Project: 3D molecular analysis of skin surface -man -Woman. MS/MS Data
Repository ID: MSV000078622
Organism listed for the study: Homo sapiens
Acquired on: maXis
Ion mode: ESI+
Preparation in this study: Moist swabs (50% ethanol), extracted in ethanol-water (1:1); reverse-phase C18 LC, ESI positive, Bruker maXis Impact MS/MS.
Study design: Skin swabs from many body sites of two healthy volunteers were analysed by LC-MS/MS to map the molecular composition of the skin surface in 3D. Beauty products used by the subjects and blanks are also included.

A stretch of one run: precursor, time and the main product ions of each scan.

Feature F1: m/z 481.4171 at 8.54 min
84.049|0.860 135.017|0.280 148.913|0.500 197.227|0.800 246.102|0.600 265.959|0.680 270.309|0.660 341.239|0.560 343.920|0.900 343.979|0.840 411.507|0.120 412.056|0.900 434.944|0.740 442.299|0.800 443.229|1.000 443.283|0.580 443.329|0.440 444.658|0.940 449.809|0.760 479.229|0.940 479.351|0.680 479.695|0.880

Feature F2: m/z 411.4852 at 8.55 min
107.906|0.746 173.812|0.818 193.144|1.000 198.044|0.327 217.144|0.255 226.943|0.473 243.937|0.600 245.107|0.818 267.148|0.673 323.047|0.545 327.000|0.418 342.048|0.800 344.241|0.454 347.980|0.854 349.020|0.636 351.422|0.309 353.271|0.655 362.675|0.891 366.394|0.236 388.186|0.218 409.178|0.509

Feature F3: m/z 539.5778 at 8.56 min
134.989|0.277 161.130|0.339 191.100|0.254 200.950|0.323 202.983|0.346 265.958|0.308 270.974|1.000 273.130|0.277 283.178|0.269 336.919|0.477 337.983|0.308 368.675|0.246 402.951|0.392 440.201|0.392 448.869|0.277 453.141|0.308 468.686|0.323 473.956|0.269 491.344|0.254 497.352|0.300 507.100|0.262 536.224|0.254

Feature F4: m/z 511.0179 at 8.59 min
217.109|0.573 218.913|0.404 308.365|0.191 346.792|0.449 357.227|0.292 366.797|0.180 372.950|0.449 378.164|0.270 402.726|0.281 409.185|0.607 409.362|0.191 445.950|0.494 468.340|0.258 469.361|0.393 508.301|0.607 508.343|0.348 508.411|0.494 509.239|0.337 509.273|0.629 509.337|1.000 509.355|0.562 509.481|0.236

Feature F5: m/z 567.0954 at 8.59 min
135.010|0.451 158.961|0.734 164.800|0.301 183.004|0.239 226.950|0.708 270.286|0.301 285.822|0.301 323.218|0.398 362.918|0.274 413.272|0.310 430.912|1.000 430.973|0.310 431.928|0.265 499.888|0.301 524.187|0.407 532.346|0.416 533.310|0.381 533.356|0.398 564.461|0.319 565.161|0.336 565.213|0.354 565.332|0.389

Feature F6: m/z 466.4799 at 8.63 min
77.985|0.750 128.948|0.550 135.001|0.567 151.038|0.450 182.182|0.834 199.048|0.783 226.937|0.300 245.067|0.350 270.983|0.834 278.104|0.816 309.985|0.583 330.004|0.650 337.090|0.417 340.214|0.583 346.097|0.600 405.924|0.633 418.854|0.650 458.318|0.467 463.115|0.317 463.280|1.000 464.220|0.467 464.301|0.783

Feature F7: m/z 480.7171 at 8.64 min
175.021|0.537 236.098|0.522 316.012|0.597 327.331|0.358 343.968|0.657 396.133|0.418 413.275|0.552 413.334|0.313 414.265|0.478 428.836|0.224 431.188|0.418 434.330|0.269 444.298|0.746 444.787|0.821 444.814|1.000 445.292|0.582 445.775|0.448 473.981|0.522 475.881|0.313 478.549|0.567 479.028|0.866

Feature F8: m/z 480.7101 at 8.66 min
134.998|0.889 226.946|0.537 265.959|0.630 275.971|0.685 301.009|0.741 303.825|0.778 315.082|0.815 324.783|0.648 334.942|0.482 403.993|0.352 411.337|0.667 413.272|1.000 416.097|0.963 419.917|0.667 432.871|0.648 442.249|0.482 443.404|0.723 445.804|0.537 447.789|0.759 478.242|0.889 478.780|0.500 478.950|0.593

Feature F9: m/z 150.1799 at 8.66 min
98.959|0.398 107.070|0.613 107.889|0.215 107.962|0.398 114.961|0.398 121.086|0.387 134.092|0.495 134.954|0.516 135.100|0.387 136.180|0.269 147.980|0.495 148.108|1.000

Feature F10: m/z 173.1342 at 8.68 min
79.880|1.000 102.913|0.868 115.054|0.585 131.044|0.396 155.149|0.245 156.098|0.660

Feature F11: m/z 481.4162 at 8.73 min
163.948|0.462 279.147|0.731 309.978|0.750 323.290|0.519 330.246|0.538 342.978|1.000 388.857|0.558 398.144|0.635 404.166|0.519 406.148|0.712 411.879|0.615 413.257|0.615 423.218|0.712 437.042|0.673 459.900|0.654 476.324|0.519 479.268|0.769 479.320|0.635 479.368|0.654

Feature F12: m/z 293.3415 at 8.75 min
88.026|0.310 90.120|0.352 90.974|0.310 151.070|0.444 158.966|0.338 160.130|0.549 161.135|0.437 208.147|0.042 226.949|1.000 254.145|0.345 273.217|0.317 285.268|0.204 291.142|0.211 291.186|0.246

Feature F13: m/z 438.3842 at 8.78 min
179.103|0.500 189.198|0.780 232.899|0.940 263.860|0.420 307.373|0.440 322.804|0.620 350.933|0.880 357.155|0.760 369.000|0.860 371.170|0.680 414.135|0.540 425.136|0.640 435.189|0.580 436.240|0.620 436.310|1.000

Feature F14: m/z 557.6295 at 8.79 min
134.996|0.565 150.010|0.613 197.032|0.677 224.957|0.565 226.961|0.693 271.012|0.613 286.940|0.790 315.082|0.645 352.033|0.500 352.893|0.500 406.958|0.613 421.856|0.838 422.866|0.613 423.951|0.548 430.870|0.565 447.857|0.758 468.900|0.516 471.377|0.580 489.907|0.500 540.221|0.661 554.381|1.000 554.865|0.742

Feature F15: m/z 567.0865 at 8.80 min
135.001|0.345 158.956|0.381 226.954|0.317 236.129|0.367 250.107|0.273 283.144|0.309 294.943|0.266 324.139|0.252 337.046|0.273 362.922|1.000 363.968|0.288 381.130|0.338 395.259|0.309 430.845|0.295 430.912|0.611 432.925|0.273 439.191|0.309 458.928|0.331 502.865|0.252 534.046|0.288 565.365|0.309 565.392|0.302

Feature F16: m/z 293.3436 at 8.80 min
90.868|0.279 90.974|0.256 92.866|0.203 99.062|0.227 158.965|0.203 160.132|1.000 160.993|0.116 195.081|0.180 226.961|0.198 227.945|0.203 235.017|0.285 241.229|0.198 272.068|0.070 273.221|0.343 274.232|0.186 278.147|0.273 291.118|0.203 291.155|0.291

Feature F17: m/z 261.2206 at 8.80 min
107.966|0.755 129.824|0.980 135.003|1.000 220.272|0.326 259.076|0.857 259.113|0.836

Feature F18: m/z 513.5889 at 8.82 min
128.955|1.000 200.950|0.904 226.963|0.673 226.974|0.981 229.197|0.750 270.986|0.692 296.973|0.653 309.981|0.692 310.882|0.731 311.936|0.827 333.312|0.711 359.042|0.711 381.301|0.692 430.944|0.808 443.333|0.885 446.901|0.981 456.675|0.692 487.914|0.981 508.220|0.750 511.293|0.653 511.329|0.923 511.806|0.769

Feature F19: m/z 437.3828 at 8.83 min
163.072|0.940 167.158|0.120 232.914|0.220 234.889|0.500 265.962|0.800 267.158|0.700 270.305|0.560 270.983|0.880 284.921|0.700 364.317|0.800 369.236|0.820 371.162|0.860 392.155|0.680 396.133|0.760 435.288|1.000 435.338|0.520

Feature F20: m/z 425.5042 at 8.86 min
135.003|1.000 150.074|0.757 236.922|0.379 258.200|0.409 281.219|0.576 286.951|0.530 288.925|0.621 291.095|0.576 291.886|0.273 292.951|0.545 355.346|0.682 381.896|0.288 385.170|0.636 387.720|0.485 388.877|0.227 423.755|0.697 423.817|0.576

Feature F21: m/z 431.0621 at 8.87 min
155.964|0.194 158.961|0.171 162.043|0.147 201.233|0.221 226.951|1.000 227.973|0.203 239.120|0.249 251.848|0.253 294.941|0.230 295.942|0.226 311.290|0.152 312.314|0.189 340.853|0.267 343.109|0.166 362.717|0.194 362.923|0.719 362.971|0.194 378.180|0.161 381.426|0.175 429.175|0.244 429.229|0.184 429.304|0.240

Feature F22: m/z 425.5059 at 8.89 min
155.174|0.654 173.070|0.855 184.885|0.654 201.074|0.654 212.093|0.691 244.000|0.782 244.911|0.618 257.101|0.727 259.076|0.564 270.977|0.473 307.806|0.582 356.908|0.855 358.986|1.000 372.306|0.709 386.185|0.654 408.321|0.600 416.016|0.600 421.493|0.509 423.231|0.855 423.296|0.546 423.345|0.418 423.419|0.745

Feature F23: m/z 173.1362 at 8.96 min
94.045|0.808 130.035|0.723 140.968|0.872 156.011|0.851 160.103|0.766 160.968|1.000 164.210|0.936

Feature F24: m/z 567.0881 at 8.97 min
158.959|0.226 164.024|0.200 226.947|0.826 226.982|0.258 237.289|0.205 310.991|0.195 355.191|0.253 362.929|0.500 429.162|0.226 430.913|1.000 431.912|0.384 432.867|0.205 462.481|0.258 498.935|0.216 502.910|0.211 529.971|0.279 532.357|0.221 536.302|0.242 563.347|0.237 564.613|0.205 564.845|0.205 565.337|0.200

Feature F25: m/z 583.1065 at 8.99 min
127.868|0.493 135.001|0.589 175.039|0.466 208.845|0.780 283.263|1.000 310.009|0.561 311.925|0.438 315.001|0.534 335.948|0.616 516.914|0.671 517.204|0.479 525.295|0.466 533.752|0.493 537.187|0.822 540.887|0.520 545.306|0.507 551.840|0.685 579.542|0.479 580.333|0.452 580.422|0.493 580.862|0.589 581.387|0.616

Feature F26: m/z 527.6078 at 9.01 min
140.067|0.563 165.892|0.535 226.946|0.479 256.954|0.380 258.900|0.563 270.963|0.507 311.946|0.606 326.798|0.563 345.212|0.465 360.873|0.676 373.231|0.507 382.763|0.465 388.857|0.732 389.849|0.493 395.361|0.591 417.206|0.380 430.383|0.507 479.407|0.408 524.301|0.718 525.285|0.859 525.293|1.000 525.459|0.563

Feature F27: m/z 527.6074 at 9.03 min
199.090|0.275 200.956|0.254 204.085|0.304 209.043|0.420 216.927|0.275 245.110|0.268 256.960|0.254 265.957|0.326 271.166|0.297 286.971|0.326 394.859|0.283 420.712|0.319 424.918|0.261 425.805|0.341 439.900|0.391 447.419|0.319 457.854|0.398 459.525|0.290 473.414|0.428 493.543|0.254 513.441|0.275 525.290|1.000

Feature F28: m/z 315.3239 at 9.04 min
122.880|0.237 175.155|0.375 205.066|0.450 209.032|0.550 233.090|0.475 249.988|0.350 271.078|0.462 277.255|0.575 308.047|0.550 313.213|1.000

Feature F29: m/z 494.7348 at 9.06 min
135.003|0.882 226.835|0.441 226.951|1.000 270.977|0.485 298.353|0.824 358.014|0.485 360.922|0.603 362.926|0.736 364.887|0.559 368.175|0.603 411.112|0.721 429.233|0.588 430.917|0.809 460.319|0.882 488.411|0.529 491.248|0.647 492.148|0.471 492.245|0.529 492.276|0.574 492.351|0.721 493.177|0.647 493.219|0.500

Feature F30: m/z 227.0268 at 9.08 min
115.964|0.330 139.872|0.462 158.091|0.396 158.956|1.000 160.159|0.154 161.965|0.495 185.113|0.418 186.018|0.462 187.116|0.418 225.044|0.165

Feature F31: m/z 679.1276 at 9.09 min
135.004|0.756 158.973|0.535 174.990|0.523 191.081|0.582 200.948|0.663 245.111|0.616 270.969|0.779 270.989|0.604 281.250|0.546 320.859|0.616 406.954|0.942 430.925|0.570 472.935|0.593 542.920|0.768 543.293|0.674 600.266|0.523 610.929|0.640 613.358|0.640 670.225|0.686 676.323|0.535 676.877|1.000 677.443|0.802

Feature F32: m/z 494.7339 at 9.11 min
84.089|0.506 134.999|0.506 219.217|0.494 226.951|1.000 288.924|0.518 294.786|0.576 320.866|0.388 337.851|0.412 355.012|0.482 356.915|0.459 362.232|0.424 362.933|0.953 381.321|0.482 425.120|0.412 430.920|0.412 438.021|0.424 449.257|0.518 453.794|0.388 455.301|0.424 461.481|0.376 463.274|0.459 491.376|0.612

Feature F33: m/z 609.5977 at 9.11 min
129.983|0.312 181.013|0.283 184.888|0.290 203.986|0.355 226.947|0.355 249.815|0.283 270.975|0.551 283.256|0.362 401.921|0.283 406.947|0.304 415.148|0.326 428.260|0.312 431.685|0.319 443.255|0.333 449.227|0.283 469.362|0.319 471.784|0.283 474.949|1.000 500.856|0.283 523.214|0.340 542.921|0.319 576.826|0.297

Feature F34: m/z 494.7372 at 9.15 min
158.965|0.224 208.219|0.224 217.106|0.230 226.947|1.000 268.301|0.267 270.307|0.503 288.956|0.224 292.910|0.217 293.718|0.317 293.875|0.323 298.350|0.236 310.835|0.279 362.921|0.230 362.955|0.261 370.706|0.286 425.974|0.410 451.363|0.193 455.189|0.261 455.303|0.205 460.490|0.199 492.331|0.342 493.216|0.379

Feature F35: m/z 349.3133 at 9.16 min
129.981|0.662 134.096|0.615 134.973|0.477 160.131|1.000 196.133|0.662 203.171|0.723 218.169|0.523 223.185|0.862 254.933|0.631 265.956|0.585 279.011|0.477 303.916|0.400 306.882|0.462 307.272|0.769 334.167|0.508 347.134|0.738 347.171|0.523

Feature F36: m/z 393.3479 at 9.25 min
119.083|0.704 142.914|0.556 223.102|0.648 236.071|0.111 255.931|0.630 286.799|0.463 290.850|0.685 294.250|0.222 321.005|1.000 323.140|0.834 354.154|0.648 356.667|0.593 390.782|0.593

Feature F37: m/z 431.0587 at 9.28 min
135.001|0.073 158.964|0.090 179.788|0.101 223.084|0.101 226.949|1.000 227.951|0.109 254.796|0.120 270.891|0.125 276.937|0.065 292.964|0.152 294.936|0.101 325.296|0.071 345.900|0.106 349.187|0.071 362.928|0.073 366.012|0.060 380.419|0.111 415.253|0.092 428.288|0.114 429.265|0.109 429.300|0.130 429.380|0.082

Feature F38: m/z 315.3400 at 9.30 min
177.040|0.524 200.798|0.705 202.872|0.688 238.836|0.541 243.080|0.770 245.057|0.459 257.173|0.721 271.137|0.590 301.703|0.508 311.342|0.311 313.209|1.000

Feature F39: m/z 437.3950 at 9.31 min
152.986|0.580 196.178|0.536 221.200|1.000 265.955|0.754 267.057|0.710 270.963|0.464 284.911|0.638 380.675|0.695 381.234|0.681 384.880|0.406 388.848|0.449 396.196|0.594 396.775|0.594 405.703|0.464 415.378|0.449 426.145|0.710 434.205|0.536 434.811|0.812 435.123|0.695 435.217|0.406 435.263|0.681 435.396|0.420

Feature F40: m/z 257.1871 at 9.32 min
151.055|1.000 215.146|0.578 233.999|0.133 244.152|0.822 255.088|0.933 255.171|0.578

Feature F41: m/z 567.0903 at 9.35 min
164.932|0.212 171.982|0.299 226.947|1.000 229.018|0.217 255.291|0.277 255.927|0.196 294.934|0.440 298.362|0.266 305.968|0.266 356.252|0.266 362.925|0.734 365.920|0.228 430.917|0.511 431.910|0.201 445.282|0.288 518.964|0.283 533.360|0.250 533.828|0.223 564.408|0.201 564.465|0.217 565.349|0.261 565.401|0.234

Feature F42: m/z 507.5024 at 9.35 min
150.010|0.729 158.964|0.763 200.975|0.729 226.942|0.814 287.324|0.797 324.894|0.610 371.134|0.560 371.174|0.949 371.894|0.797 379.910|0.593 381.106|0.509 381.195|0.644 382.284|0.644 437.224|1.000 437.253|0.797 441.926|0.610 442.872|0.661 465.025|0.814 467.784|0.661 493.979|0.831 504.328|0.966 505.326|0.932

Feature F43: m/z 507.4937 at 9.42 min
181.109|0.776 256.941|0.620 282.917|0.810 299.089|0.603 301.942|0.552 381.289|0.896 402.947|0.724 404.898|0.448 436.934|0.448 437.232|1.000 437.870|0.741 438.242|0.448 439.237|0.569 457.935|0.690 469.357|0.534 480.301|0.534 483.179|0.741 484.256|0.655 486.342|0.758 504.187|0.431 504.303|0.638 505.287|0.500

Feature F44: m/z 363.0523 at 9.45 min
158.963|0.702 159.874|0.071 226.949|1.000 228.827|0.101 228.953|0.185 294.950|0.250 320.235|0.208 361.134|0.179 361.162|0.286 361.206|0.208 361.274|0.196

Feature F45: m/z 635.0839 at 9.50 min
158.960|0.218 226.949|0.653 231.105|0.214 232.022|0.168 255.228|0.172 261.941|0.164 296.907|0.191 311.292|0.282 362.918|0.252 363.924|0.298 430.909|0.637 432.901|0.164 480.327|0.191 498.896|1.000 499.929|0.183 551.822|0.183 566.891|0.172 569.318|0.248 597.937|0.191 598.399|0.176 633.406|0.294 635.079|0.172

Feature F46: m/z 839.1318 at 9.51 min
140.960|0.397 226.950|0.809 268.959|0.344 270.973|0.595 294.943|1.000 358.894|0.458 362.916|0.389 389.869|0.344 430.913|0.588 628.403|0.351 634.887|0.542 702.864|0.779 770.868|0.389 808.882|0.405 808.995|0.382 813.784|0.336 821.853|0.374 835.687|0.473 835.934|0.420 837.098|0.435 837.275|0.420 837.567|0.565

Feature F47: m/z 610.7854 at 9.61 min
135.002|0.445 135.112|0.335 142.059|0.226 226.950|0.293 233.047|0.378 255.238|0.244 282.284|0.348 283.260|1.000 284.264|0.220 325.156|0.201 336.918|0.214 336.958|0.317 343.927|0.311 362.924|0.226 404.921|0.244 407.946|0.232 410.768|0.238 420.879|0.268 430.903|0.232 472.898|0.214 472.937|0.232 609.238|0.268

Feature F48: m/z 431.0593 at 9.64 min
75.044|0.115 114.077|0.070 158.961|0.281 184.883|0.065 224.942|0.109 226.948|1.000 227.951|0.106 243.117|0.083 261.130|0.067 273.264|0.070 294.941|0.224 294.981|0.094 297.985|0.069 312.294|0.089 362.167|0.078 362.926|0.328 364.891|0.070 365.948|0.074 429.170|0.072 429.240|0.148 429.269|0.070 429.324|0.128

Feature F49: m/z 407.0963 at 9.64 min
113.023|0.213 135.004|0.688 142.933|0.410 150.166|0.303 264.019|0.377 269.949|0.418 270.977|0.746 271.982|0.369 272.982|0.320 363.171|0.271 369.195|0.188 402.344|0.336 405.160|1.000 405.214|0.312 405.270|0.443

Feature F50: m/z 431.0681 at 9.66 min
118.095|0.073 158.961|0.193 164.912|0.095 220.075|0.075 226.950|1.000 227.945|0.090 273.087|0.133 293.980|0.160 294.940|0.233 297.749|0.108 303.136|0.075 311.149|0.083 311.301|0.120 362.923|0.534 363.956|0.075 364.940|0.123 403.962|0.095 428.449|0.088 429.135|0.113 429.233|0.088 429.322|0.206 429.401|0.143

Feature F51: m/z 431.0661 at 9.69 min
135.038|0.105 179.989|0.093 184.885|0.049 218.154|0.145 226.952|1.000 227.258|0.035 228.832|0.035 228.959|0.096 294.942|0.209 296.987|0.131 313.681|0.148 362.920|0.128 362.985|0.044 389.748|0.026 398.188|0.151 428.289|0.113 428.437|0.148 429.162|0.096 429.321|0.145

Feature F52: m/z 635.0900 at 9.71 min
110.037|0.189 158.961|0.766 226.948|1.000 251.160|0.225 283.258|0.559 295.255|0.221 362.923|0.748 379.063|0.189 413.747|0.225 430.913|0.896 456.868|0.194 474.953|0.270 498.903|0.986 499.901|0.239 509.429|0.216 591.068|0.207 600.432|0.194 603.400|0.207 632.117|0.392 632.819|0.320 633.423|0.775 633.477|0.266

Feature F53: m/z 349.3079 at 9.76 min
216.918|0.528 238.944|0.811 241.893|0.642 284.945|0.774 316.068|0.811 336.732|0.642 344.961|0.642 347.093|0.660 347.138|1.000 347.167|0.811

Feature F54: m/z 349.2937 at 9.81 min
84.995|0.646 130.153|0.125 164.200|0.792 215.060|0.854 216.913|0.729 218.172|0.813 282.980|0.438 283.982|0.521 306.133|0.667 307.269|0.813 309.215|0.709 310.143|0.625 331.151|1.000 345.912|0.562 347.169|0.771 347.204|0.604

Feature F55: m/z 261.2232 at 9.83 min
117.885|0.506 122.096|0.662 134.172|0.597 155.068|0.532 155.827|0.597 174.871|0.182 208.250|0.584 216.055|0.195 259.071|1.000 259.102|0.519 259.127|0.468

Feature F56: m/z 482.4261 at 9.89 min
118.946|0.081 125.898|0.338 139.042|0.797 188.108|0.824 207.820|0.635 210.251|0.243 223.006|0.176 226.949|0.446 239.824|0.473 273.949|0.419 281.967|0.487 309.981|0.311 317.935|0.338 323.984|0.541 330.181|0.514 351.011|0.419 446.275|0.432 455.715|0.757 463.243|0.541 467.140|0.662 480.535|1.000

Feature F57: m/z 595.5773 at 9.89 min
100.957|0.717 226.943|0.916 243.943|0.733 252.881|0.816 265.965|0.850 267.054|0.750 270.256|0.633 294.921|0.650 335.142|0.683 362.921|0.600 362.947|0.600 388.872|0.633 389.029|0.633 422.887|0.666 457.428|0.983 514.055|0.666 525.286|0.666 547.269|0.783 591.536|0.750 592.388|1.000 593.420|0.666 593.993|0.650

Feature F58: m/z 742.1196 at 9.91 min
129.996|0.438 134.998|0.412 158.964|0.509 194.965|0.342 200.956|0.386 201.068|0.342 226.948|1.000 226.979|0.631 268.956|0.518 299.061|0.386 362.931|0.518 404.918|0.386 453.894|0.447 500.892|0.430 601.918|0.368 604.537|0.386 651.872|0.360 673.880|0.737 677.837|0.360 704.420|0.430 739.452|0.342 739.491|0.377

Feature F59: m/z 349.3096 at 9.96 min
104.002|1.000 215.056|0.612 216.913|0.836 254.124|0.531 269.995|0.857 289.722|0.122 297.094|0.735 327.887|0.857 345.269|0.449 347.124|0.408 347.156|1.000 347.171|0.673 347.183|0.918

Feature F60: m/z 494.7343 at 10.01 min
158.952|0.568 226.953|0.481 230.775|0.321 242.284|0.457 268.983|0.197 270.306|1.000 270.767|0.346 271.313|0.506 271.324|0.259 271.336|0.519 294.950|0.111 298.347|0.481 307.280|0.333 332.257|0.074 347.012|0.222 363.281|0.321 407.429|0.074 437.459|0.333 439.196|0.333 470.454|0.370 474.714|0.494 491.464|0.370

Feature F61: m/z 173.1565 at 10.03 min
142.135|0.391 156.062|0.674 158.092|0.978 170.187|1.000

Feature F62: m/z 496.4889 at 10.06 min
158.962|0.079 200.113|0.065 226.951|0.106 258.861|0.061 269.305|0.132 269.998|0.097 270.317|0.097 271.327|0.065 274.882|0.065 358.996|0.063 406.890|0.076 409.765|0.068 410.845|0.092 454.929|0.088 460.771|0.059 464.554|0.065 493.282|0.104 493.410|0.063 493.737|0.059 494.285|0.067 494.564|1.000 494.816|0.074

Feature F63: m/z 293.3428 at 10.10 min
140.107|0.216 142.135|0.549 143.124|0.210 158.011|0.235 158.963|0.407 160.130|1.000 169.892|0.204 226.949|0.735 227.010|0.210 227.286|0.093 227.955|0.241 228.247|0.130 248.832|0.222 251.160|0.111 274.223|0.235

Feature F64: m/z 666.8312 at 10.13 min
99.041|0.209 133.103|0.209 158.980|0.237 163.148|0.232 183.924|0.251 225.786|0.318 226.951|0.697 275.193|0.213 282.259|0.223 283.261|0.820 309.277|1.000 310.281|0.360 430.920|0.218 451.391|0.246 460.936|0.213 599.395|0.237 600.272|0.261 609.340|0.237 613.261|0.223 614.469|0.218 637.312|0.218 664.421|0.275
